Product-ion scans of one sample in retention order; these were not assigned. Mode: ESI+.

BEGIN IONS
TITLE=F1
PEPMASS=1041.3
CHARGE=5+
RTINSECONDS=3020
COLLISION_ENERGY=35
1000.5 294
1005.2 359
1012.6 999
1014.2 318
1016.4 671
1017.1 340
1018.8 476
1022.8 957
1024.6 439
1026.3 449
1071.6 572
1087.3 333
1117.4 404
1120.7 838
1135.5 508
1136.7 592
1141.3 613
1145.4 640
1146.2 430
1150.0 534
1157.5 556
1162.0 901
1165.5 341
1178.7 731
1183.1 531
1192.8 334
1196.3 415
1215.0 368
1308.8 432
1312.2 907
1319.3 336
1322.5 536
1330.8 299
1359.5 320
1366.4 408
1442.6 326
END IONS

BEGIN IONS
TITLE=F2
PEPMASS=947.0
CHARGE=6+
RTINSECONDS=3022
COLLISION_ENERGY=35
758.7 247
799.9 300
843.5 418
867.2 225
876.2 222
906.8 369
910.7 270
912.7 284
914.4 268
915.4 272
918.9 580
919.8 686
922.1 464
925.2 235
928.9 395
929.6 313
931.5 285
932.7 465
966.9 627
999.9 292
1001.6 374
1009.1 384
1010.2 394
1011.4 364
1026.9 247
1040.3 468
1062.7 255
1072.5 380
1106.0 262
1109.7 999
1118.7 288
1121.7 260
1205.0 226
1229.9 374
1282.2 273
1444.9 350
END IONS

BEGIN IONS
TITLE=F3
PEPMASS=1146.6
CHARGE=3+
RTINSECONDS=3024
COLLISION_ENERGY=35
1055.7 33
1093.0 30
1121.6 37
1126.3 101
1128.4 52
1129.5 80
1130.6 34
1187.8 52
1200.8 35
1226.4 70
1227.3 36
1232.4 46
1272.6 33
1282.0 64
1290.1 116
1290.8 127
1347.0 242
1347.9 87
1382.4 129
1383.1 83
1410.4 34
1411.1 999
1411.8 348
1412.9 38
1459.2 52
1467.6 344
1468.5 68
1502.7 49
1503.4 188
1538.3 50
1539.0 99
1574.0 39
1582.1 161
1583.0 86
1588.9 85
END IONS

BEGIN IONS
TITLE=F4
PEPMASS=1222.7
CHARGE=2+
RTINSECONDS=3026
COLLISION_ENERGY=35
506.4 307
509.2 107
594.2 44
619.6 48
622.2 173
721.3 228
766.5 102
820.4 264
821.4 92
838.6 66
933.4 152
951.5 158
982.4 42
1083.7 95
1084.6 41
1109.7 40
1189.1 55
1205.1 46
1283.7 76
1284.8 46
1476.0 41
1493.8 999
1494.9 429
1607.0 432
1607.9 168
1622.9 40
1623.9 50
1706.1 274
1707.0 113
1805.1 77
1806.1 41
1918.2 50
1920.5 50
1921.6 110
1939.1 170
1940.1 56
END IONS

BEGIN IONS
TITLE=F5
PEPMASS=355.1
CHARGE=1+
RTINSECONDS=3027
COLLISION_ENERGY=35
267.0 999
284.9 122
336.6 30
337.2 43
339.1 37
END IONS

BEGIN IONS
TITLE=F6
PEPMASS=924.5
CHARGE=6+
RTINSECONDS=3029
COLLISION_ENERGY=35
714.5 263
758.4 285
780.2 705
836.6 290
854.3 293
871.6 363
896.8 246
900.4 358
905.2 340
906.3 303
907.0 249
907.9 400
910.8 271
912.9 301
959.5 284
960.4 265
968.6 999
971.3 260
980.8 317
985.4 374
986.9 329
991.1 269
997.1 507
1008.4 360
1011.7 581
1012.8 271
1030.7 371
1092.0 303
1097.5 278
1106.4 277
1125.0 295
1132.7 530
1138.7 714
1192.6 405
1196.7 265
1197.4 278
END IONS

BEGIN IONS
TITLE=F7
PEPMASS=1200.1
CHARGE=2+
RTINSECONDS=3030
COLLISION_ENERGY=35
912.6 325
915.3 253
954.2 162
956.8 235
1032.5 181
1129.5 248
1136.9 202
1141.9 734
1156.4 152
1159.7 195
1172.1 322
1179.0 315
1182.0 233
1184.1 259
1185.7 238
1216.0 168
1263.1 202
1266.1 242
1290.2 275
1296.1 231
1304.7 288
1333.4 999
1334.4 217
1341.2 277
1348.5 219
1349.8 200
1352.6 236
1368.4 624
1369.0 271
1371.0 254
1372.8 177
1413.6 143
1418.3 179
1430.5 236
1575.5 174
1586.3 275
END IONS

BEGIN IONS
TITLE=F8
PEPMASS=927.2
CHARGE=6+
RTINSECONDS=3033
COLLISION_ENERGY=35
714.7 309
758.4 513
762.1 317
780.3 535
845.5 294
854.0 340
858.5 675
882.3 576
896.6 233
900.3 364
903.7 691
904.5 742
909.4 267
911.0 350
912.4 322
943.8 241
957.5 537
968.4 881
972.9 623
990.8 335
996.6 242
1008.6 403
1009.4 301
1033.8 363
1110.7 689
1129.6 716
1138.4 819
1144.3 762
1145.1 238
1157.8 656
1179.6 576
1182.0 521
1196.4 296
1197.1 419
1201.4 999
1296.7 537
END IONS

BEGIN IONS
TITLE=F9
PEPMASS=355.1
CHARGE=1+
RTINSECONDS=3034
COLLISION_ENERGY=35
267.0 999
284.9 147
337.1 49
339.2 43
END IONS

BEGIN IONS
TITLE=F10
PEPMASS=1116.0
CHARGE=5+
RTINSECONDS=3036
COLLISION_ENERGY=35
758.4 260
932.7 298
958.8 269
964.5 272
1045.5 251
1054.9 357
1056.0 311
1093.1 241
1093.7 304
1094.5 340
1099.9 618
1103.1 999
1145.7 258
1159.6 245
1170.4 234
1171.6 407
1173.4 221
1196.2 475
1200.0 308
1201.0 299
1210.0 285
1213.1 443
1225.2 541
1227.2 434
1228.5 351
1229.2 426
1251.7 339
1253.1 349
1255.9 279
1257.0 227
1259.1 283
1265.7 233
1325.2 247
1326.0 376
1331.4 222
1344.0 269
END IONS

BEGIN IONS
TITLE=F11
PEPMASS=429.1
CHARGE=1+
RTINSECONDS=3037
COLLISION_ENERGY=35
318.9 50
341.0 999
358.2 56
359.0 46
410.3 42
411.1 69
END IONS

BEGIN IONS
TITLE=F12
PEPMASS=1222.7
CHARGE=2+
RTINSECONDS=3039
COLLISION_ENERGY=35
506.2 352
721.4 229
820.4 241
821.4 243
933.6 191
1116.9 182
1122.6 148
1148.8 242
1165.4 221
1180.8 206
1191.8 139
1196.8 169
1197.4 216
1200.7 171
1202.0 444
1204.7 516
1205.9 380
1206.9 155
1208.0 147
1298.6 499
1354.8 160
1361.8 162
1368.0 135
1383.2 217
1396.1 240
1443.2 308
1471.7 222
1493.8 999
1522.4 248
1548.8 211
1607.0 454
1616.1 165
1624.1 149
1705.9 402
1737.6 139
1939.0 275
END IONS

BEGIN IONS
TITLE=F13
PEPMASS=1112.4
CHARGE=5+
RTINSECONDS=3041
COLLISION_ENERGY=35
836.8 135
932.5 163
951.4 211
952.7 99
953.6 108
958.7 241
959.4 226
1045.6 191
1046.6 125
1053.2 437
1065.5 98
1143.1 105
1167.7 106
1171.2 317
1171.9 268
1195.8 117
1196.5 297
1201.2 180
1201.9 275
1220.7 171
1224.4 146
1225.2 999
1251.1 129
1252.0 99
1253.0 134
1253.7 245
1259.1 130
1281.4 108
1282.0 292
1296.9 100
1332.1 147
1333.1 116
1335.1 135
1343.8 234
1437.6 259
1438.6 254
END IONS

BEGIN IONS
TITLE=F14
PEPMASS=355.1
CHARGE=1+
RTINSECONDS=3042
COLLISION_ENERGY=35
267.0 999
285.0 134
337.2 42
339.2 44
END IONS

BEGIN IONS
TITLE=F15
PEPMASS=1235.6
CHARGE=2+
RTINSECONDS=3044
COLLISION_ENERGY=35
1076.9 277
1112.8 411
1167.9 269
1169.2 420
1176.1 230
1183.3 381
1191.4 490
1196.6 482
1200.1 275
1203.4 457
1204.9 459
1206.0 595
1210.5 518
1215.6 318
1217.4 403
1218.2 360
1270.5 332
1304.5 282
1321.8 271
1350.5 999
1352.6 291
1364.4 383
1376.6 297
1390.5 388
1424.9 366
1470.8 236
1502.8 395
1506.5 351
1523.2 408
1551.4 255
1553.8 232
1567.2 330
1573.3 351
1603.6 234
1607.5 318
1779.9 440
END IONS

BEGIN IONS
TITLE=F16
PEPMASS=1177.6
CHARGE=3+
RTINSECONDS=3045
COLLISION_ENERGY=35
901.1 158
1063.0 223
1079.3 254
1094.2 170
1097.1 189
1136.3 233
1141.3 386
1149.4 734
1150.2 284
1151.8 278
1157.6 295
1159.2 607
1159.9 462
1161.0 275
1161.8 255
1226.8 164
1269.3 435
1279.8 199
1281.8 154
1290.1 346
1303.0 260
1315.8 224
1346.9 539
1357.2 172
1360.1 170
1373.3 226
1374.0 163
1382.3 619
1456.0 999
1505.1 526
1505.9 270
1584.4 223
1589.0 381
1628.3 575
1687.9 175
1857.9 160
END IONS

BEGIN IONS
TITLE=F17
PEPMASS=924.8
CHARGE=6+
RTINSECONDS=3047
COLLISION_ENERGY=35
714.6 562
758.6 544
780.4 848
837.0 561
854.1 450
893.8 362
900.4 510
904.6 566
906.6 552
907.6 703
910.9 565
957.6 456
959.1 363
968.4 488
985.7 380
989.4 501
991.6 352
1005.0 764
1008.7 520
1013.0 356
1092.7 363
1102.1 362
1106.3 431
1125.2 498
1125.9 348
1132.6 476
1133.3 481
1139.0 999
1144.4 531
1153.3 939
1154.0 462
1175.3 491
1176.3 610
1192.4 372
1196.9 862
1197.5 819
END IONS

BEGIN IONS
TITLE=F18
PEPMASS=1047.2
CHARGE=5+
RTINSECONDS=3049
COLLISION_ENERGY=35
769.4 306
867.6 202
868.5 216
914.4 313
937.5 198
988.5 270
990.1 204
995.9 203
996.9 293
1009.3 217
1017.0 348
1019.6 257
1025.5 338
1026.8 999
1027.6 205
1028.8 429
1029.7 631
1030.9 266
1031.7 240
1032.8 227
1076.0 392
1083.9 291
1087.7 338
1096.7 195
1123.8 210
1131.2 241
1136.6 312
1152.8 216
1164.9 681
1171.1 300
1186.6 251
1205.1 244
1208.1 458
1208.8 203
1271.5 223
1650.6 202
END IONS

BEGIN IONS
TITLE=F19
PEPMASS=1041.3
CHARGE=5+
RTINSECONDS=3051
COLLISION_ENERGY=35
937.2 265
943.5 375
1006.4 512
1009.0 278
1010.5 899
1011.8 288
1013.7 603
1014.5 647
1016.2 999
1018.5 282
1019.6 371
1021.5 359
1022.9 326
1024.1 632
1054.7 222
1068.9 474
1103.3 252
1109.1 425
1121.3 228
1132.8 233
1134.5 490
1141.3 294
1143.0 548
1144.2 231
1145.4 695
1150.2 750
1157.4 462
1178.5 287
1187.7 279
1201.1 687
1203.8 273
1211.5 236
1230.6 392
1291.7 240
1293.0 342
1472.3 276
END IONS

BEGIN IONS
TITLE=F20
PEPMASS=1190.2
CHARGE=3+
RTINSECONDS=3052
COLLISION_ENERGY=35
577.6 223
840.3 212
1016.0 163
1063.5 286
1077.6 733
1078.5 798
1091.5 404
1104.6 211
1116.5 182
1120.3 193
1125.7 181
1154.0 322
1156.0 200
1159.5 617
1160.6 365
1169.0 166
1174.8 499
1175.9 339
1177.6 163
1196.8 332
1221.2 276
1246.1 999
1246.9 179
1261.3 199
1298.7 208
1314.7 293
1315.8 283
1319.6 281
1322.1 176
1323.7 481
1331.7 263
1349.5 241
1354.8 525
1362.3 188
1496.8 181
1559.2 205
END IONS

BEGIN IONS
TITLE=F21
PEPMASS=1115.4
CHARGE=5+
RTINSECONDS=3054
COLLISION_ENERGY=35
758.6 300
942.8 364
953.3 479
958.9 509
959.6 331
962.0 312
964.5 518
1053.2 322
1055.0 422
1056.2 438
1093.4 427
1094.6 570
1099.6 999
1100.4 333
1103.3 965
1146.8 441
1159.4 362
1165.7 330
1173.3 429
1175.4 472
1200.2 666
1201.8 368
1224.7 305
1225.5 483
1227.3 481
1228.6 619
1229.5 748
1253.8 326
1255.3 391
1256.1 337
1257.3 523
1258.2 427
1282.7 425
1284.0 371
1344.1 505
1438.0 348
END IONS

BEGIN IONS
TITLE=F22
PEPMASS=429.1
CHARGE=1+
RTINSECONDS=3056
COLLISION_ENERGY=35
319.0 53
341.0 999
358.7 91
410.5 49
411.1 80
END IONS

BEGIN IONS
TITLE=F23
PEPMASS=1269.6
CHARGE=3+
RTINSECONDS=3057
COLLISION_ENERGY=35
930.1 161
1182.5 137
1191.7 146
1197.0 198
1216.2 293
1220.6 288
1226.0 177
1238.5 205
1239.5 241
1242.5 132
1244.5 152
1247.1 203
1251.0 144
1251.9 180
1298.1 170
1302.2 199
1323.7 175
1332.3 160
1335.4 161
1349.0 227
1361.8 135
1372.8 163
1420.1 257
1427.3 181
1430.4 999
1431.7 127
1441.7 168
1478.0 235
1486.6 178
1559.8 196
1568.2 309
1660.4 150
1668.0 139
1674.7 127
1717.8 131
1780.4 136
END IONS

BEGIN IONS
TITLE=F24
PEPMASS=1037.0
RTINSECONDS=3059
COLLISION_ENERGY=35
862.5 237
944.6 292
957.3 242
959.6 221
988.5 302
1000.4 291
1006.2 220
1012.6 999
1016.2 262
1018.6 806
1019.6 362
1022.8 415
1024.3 209
END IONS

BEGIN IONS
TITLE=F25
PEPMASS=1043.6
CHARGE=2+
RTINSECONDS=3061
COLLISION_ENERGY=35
491.3 619
675.4 555
788.4 461
891.8 350
895.0 550
901.7 793
929.0 327
1014.8 552
1019.0 327
1020.2 477
1024.4 525
1025.4 612
1028.5 589
1053.6 610
1078.6 324
1085.1 531
1095.1 362
1119.9 391
1137.7 318
1145.8 347
1155.5 373
1170.9 490
1193.9 354
1194.8 389
1208.1 999
1230.4 344
1256.7 414
1279.2 335
1286.0 385
1313.4 323
1319.4 318
1333.0 349
1341.7 401
1595.4 330
1596.0 770
1653.0 344
END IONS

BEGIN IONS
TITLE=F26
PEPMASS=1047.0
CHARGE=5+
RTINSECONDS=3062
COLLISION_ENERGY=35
792.3 275
818.7 621
859.8 323
951.9 287
966.1 347
989.5 338
994.0 511
999.7 303
1010.3 290
1011.7 325
1017.6 382
1019.7 593
1021.9 590
1024.2 855
1025.2 541
1028.4 288
1029.3 999
1031.4 557
1081.3 498
1089.6 300
1092.2 314
1093.6 683
1117.3 525
1133.8 370
1136.7 395
1149.9 702
1164.8 339
1166.2 385
1171.5 554
1208.2 737
1211.8 619
1228.5 399
1232.3 469
1246.4 319
1284.9 288
1313.7 278
END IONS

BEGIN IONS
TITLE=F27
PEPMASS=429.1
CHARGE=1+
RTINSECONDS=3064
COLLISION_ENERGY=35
318.9 44
341.0 999
358.7 89
410.1 42
411.0 70
END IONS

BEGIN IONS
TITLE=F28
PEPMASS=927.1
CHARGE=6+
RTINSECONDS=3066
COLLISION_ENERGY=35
758.5 472
762.0 167
780.2 513
836.7 232
845.5 166
854.2 296
858.5 517
875.3 170
882.1 300
900.4 422
903.8 995
911.1 340
940.0 148
957.8 229
968.4 609
972.7 511
990.9 159
996.7 291
1000.6 211
1008.6 400
1009.4 296
1015.5 179
1033.9 206
1110.6 216
1129.6 514
1138.4 452
1144.3 641
1157.7 332
1179.4 367
1181.8 309
1196.9 335
1201.3 999
1214.6 149
1220.3 155
1296.5 194
1297.1 140
END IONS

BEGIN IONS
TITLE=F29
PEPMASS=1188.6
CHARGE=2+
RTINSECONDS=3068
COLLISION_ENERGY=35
490.3 136
591.4 228
690.5 119
704.5 306
777.4 171
890.5 284
947.5 508
963.4 190
981.5 288
1003.8 127
1038.6 120
1078.6 410
1151.7 132
1164.9 128
1169.6 235
1170.5 140
1171.1 114
1298.6 202
1338.8 142
1395.7 967
1396.7 375
1429.4 297
1468.5 120
1486.6 154
1542.6 376
1543.8 333
1599.7 615
1600.8 266
1654.7 218
1672.6 274
1673.6 113
1686.9 999
1687.8 421
1785.8 598
1786.9 309
1886.7 120
END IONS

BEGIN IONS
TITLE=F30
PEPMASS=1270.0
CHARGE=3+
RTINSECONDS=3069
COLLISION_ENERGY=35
698.8 53
831.4 61
855.4 107
948.1 77
948.9 61
1042.1 95
1091.4 58
1144.8 69
1167.6 117
1241.4 165
1242.8 88
1251.9 197
1299.5 52
1347.6 136
1387.4 54
1404.4 51
1408.3 71
1417.2 152
1430.3 999
1431.1 84
1437.4 72
1470.8 91
1477.7 133
1487.0 173
1505.7 67
1540.0 52
1548.1 70
1567.7 129
1568.8 156
1576.6 69
1593.9 73
1617.5 55
1628.0 53
1643.2 51
1733.7 60
1780.1 130
END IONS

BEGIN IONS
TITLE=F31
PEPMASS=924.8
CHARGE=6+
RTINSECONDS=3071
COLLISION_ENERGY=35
780.2 739
823.7 442
870.9 546
880.7 549
882.8 465
891.5 438
893.7 436
896.7 563
897.7 536
900.7 403
905.7 490
906.6 723
910.5 713
911.4 999
957.6 429
964.3 722
985.9 637
993.1 411
993.8 495
997.0 500
999.3 422
1004.0 419
1005.0 668
1009.3 471
1015.2 802
1071.6 465
1086.3 482
1092.2 615
1118.6 479
1133.4 423
1134.4 619
1149.5 459
1153.5 860
1175.0 637
1197.4 457
1285.2 455
END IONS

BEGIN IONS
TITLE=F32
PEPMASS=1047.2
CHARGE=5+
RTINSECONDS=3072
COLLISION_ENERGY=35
964.4 156
973.8 138
983.1 163
991.1 102
1012.4 175
1013.6 139
1017.5 178
1019.6 163
1022.2 356
1026.7 184
1028.7 569
1029.7 369
1032.3 174
1060.7 354
1078.8 194
1083.7 102
1089.1 199
1092.7 130
1100.2 261
1114.7 175
1120.1 113
1138.2 101
1149.4 232
1160.0 363
1162.5 162
1165.0 295
1165.8 180
1186.9 192
1191.6 146
1203.8 365
1208.2 999
1250.0 145
1307.0 162
1313.5 98
1381.2 136
1616.6 108
END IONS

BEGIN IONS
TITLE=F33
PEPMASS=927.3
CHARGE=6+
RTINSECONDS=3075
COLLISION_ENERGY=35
714.8 159
758.5 390
762.2 180
780.1 251
780.7 234
845.5 155
854.1 379
858.3 221
858.9 230
882.1 344
896.8 194
899.8 193
900.6 236
903.8 718
940.1 167
957.7 294
964.0 205
968.4 315
972.7 330
990.9 181
1001.1 175
1009.0 351
1034.1 222
1053.8 197
1110.6 239
1129.6 332
1138.3 236
1144.7 324
1158.0 511
1175.1 199
1179.6 306
1182.2 278
1196.8 388
1201.5 999
1296.6 185
1297.3 183
END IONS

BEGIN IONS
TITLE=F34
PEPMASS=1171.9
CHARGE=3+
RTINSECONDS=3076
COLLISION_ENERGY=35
795.5 64
935.5 71
982.7 83
1018.3 76
1082.8 61
1126.0 130
1126.6 221
1146.8 61
1154.3 83
1226.1 197
1226.8 215
1281.4 179
1282.2 114
1289.9 70
1290.5 452
1291.3 163
1307.7 79
1347.0 628
1347.9 96
1382.5 809
1383.2 178
1418.6 74
1439.7 98
1448.1 999
1449.0 192
1497.2 219
1498.0 390
1532.6 136
1533.4 94
1576.3 100
1577.1 78
1589.0 151
1589.8 58
1602.4 63
1620.0 438
1620.8 260
END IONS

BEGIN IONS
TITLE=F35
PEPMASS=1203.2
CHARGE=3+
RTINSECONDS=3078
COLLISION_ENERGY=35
577.6 107
783.6 45
882.4 176
900.2 82
971.5 143
972.6 71
1047.9 45
1077.6 999
1078.6 113
1091.1 80
1118.6 237
1170.6 47
1175.6 71
1184.7 47
1185.5 174
1186.6 58
1187.5 84
1188.5 87
1217.5 402
1245.7 151
1246.4 50
1266.1 68
1266.7 62
1297.6 72
1314.6 568
1315.6 71
1317.8 45
1319.4 82
1343.6 56
1354.8 87
1413.7 87
1516.6 144
1560.9 61
1564.4 47
1631.5 46
1683.8 58
END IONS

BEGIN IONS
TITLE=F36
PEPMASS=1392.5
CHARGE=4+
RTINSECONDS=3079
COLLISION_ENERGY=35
1092.4 84
1207.4 71
1341.6 116
1343.7 110
1356.5 62
1357.6 86
1367.0 77
1373.8 62
1375.8 97
1438.2 174
1447.7 88
1476.4 645
1480.9 211
1514.1 420
1516.9 87
1524.5 68
1533.4 72
1547.4 430
1548.0 999
1580.7 466
1581.5 193
1604.5 323
1628.5 79
1637.6 156
1638.4 73
1642.7 266
1643.4 203
1666.4 490
1709.3 80
1710.0 146
1747.2 107
1748.0 256
1771.2 133
1795.1 89
1847.0 109
1988.8 58
END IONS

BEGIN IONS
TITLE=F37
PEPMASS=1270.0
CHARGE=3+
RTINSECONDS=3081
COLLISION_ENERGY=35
806.3 541
1118.0 658
1135.1 362
1161.0 387
1183.2 999
1184.1 847
1187.4 830
1204.8 390
1210.5 415
1218.9 486
1221.6 707
1226.0 484
1230.9 473
1235.2 437
1238.9 609
1242.3 815
1244.7 879
1251.8 396
1252.7 642
1253.5 970
1329.7 543
1335.4 411
1345.6 964
1346.3 466
1348.9 550
1354.8 445
1387.5 362
1419.0 613
1427.1 699
1430.2 461
1467.0 451
1470.0 531
1474.9 393
1478.6 497
1513.1 372
1596.4 458
END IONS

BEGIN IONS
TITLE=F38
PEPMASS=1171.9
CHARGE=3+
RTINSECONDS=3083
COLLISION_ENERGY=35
795.4 78
1018.4 145
1027.7 77
1117.2 72
1126.4 235
1135.1 83
1136.0 92
1142.4 81
1143.5 95
1144.6 87
1149.5 114
1151.6 78
1153.6 87
1217.8 97
1226.4 277
1227.2 84
1263.7 109
1271.8 75
1281.7 197
1290.1 189
1290.8 375
1307.6 138
1310.8 108
1346.9 652
1347.9 90
1382.7 767
1447.7 504
1448.5 999
1497.5 460
1498.4 225
1532.7 122
1577.1 146
1588.9 84
1602.5 71
1620.1 371
1620.9 158
END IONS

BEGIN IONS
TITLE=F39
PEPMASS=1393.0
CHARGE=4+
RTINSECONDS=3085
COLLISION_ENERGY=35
1092.3 50
1106.8 57
1245.9 58
1324.3 261
1354.7 67
1357.7 142
1375.3 97
1437.7 56
1438.5 81
1466.2 50
1476.1 241
1476.8 105
1480.9 156
1503.7 55
1514.1 262
1541.8 85
1547.7 999
1548.5 120
1563.0 53
1578.4 61
1580.8 505
1582.2 50
1603.9 92
1604.8 195
1628.3 107
1633.6 112
1638.1 88
1642.9 521
1643.8 81
1666.4 611
1709.5 112
1710.7 66
1747.1 188
1747.9 133
1771.6 56
1794.9 114
END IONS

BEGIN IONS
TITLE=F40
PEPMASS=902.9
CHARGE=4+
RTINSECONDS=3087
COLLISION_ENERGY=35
486.1 385
539.4 422
609.3 708
757.6 312
798.0 261
806.2 250
810.2 375
844.6 449
847.1 250
859.9 237
869.3 368
871.9 623
879.5 435
880.9 330
882.9 560
884.1 782
885.4 818
930.0 536
944.8 259
961.4 282
970.8 299
971.8 304
977.6 379
990.5 325
1006.1 288
1022.9 271
1042.1 723
1069.2 323
1077.6 407
1078.6 318
1082.4 308
1091.1 443
1118.2 252
1196.2 999
1217.5 327
1314.7 240
END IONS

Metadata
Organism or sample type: Homo sapiens
MS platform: Thermo LTQ XL
Preparation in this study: Sweat pooled, frozen, lyophilized; SDS-PAGE in 2 gels (175 ug peptides or 2 ug protein), slices excised, in-gel digested, reversed-phase nanoLC-MS/MS (Easy-Spray PepMap) on LTQ XL.
Sample: fraction: gel slice B; treatment: exercise on treadmill; method: gel loaded with 2ug_Protein; material: sweat
Project: The in-gel proteomic characterization of exercise-induced sweat - (part III)
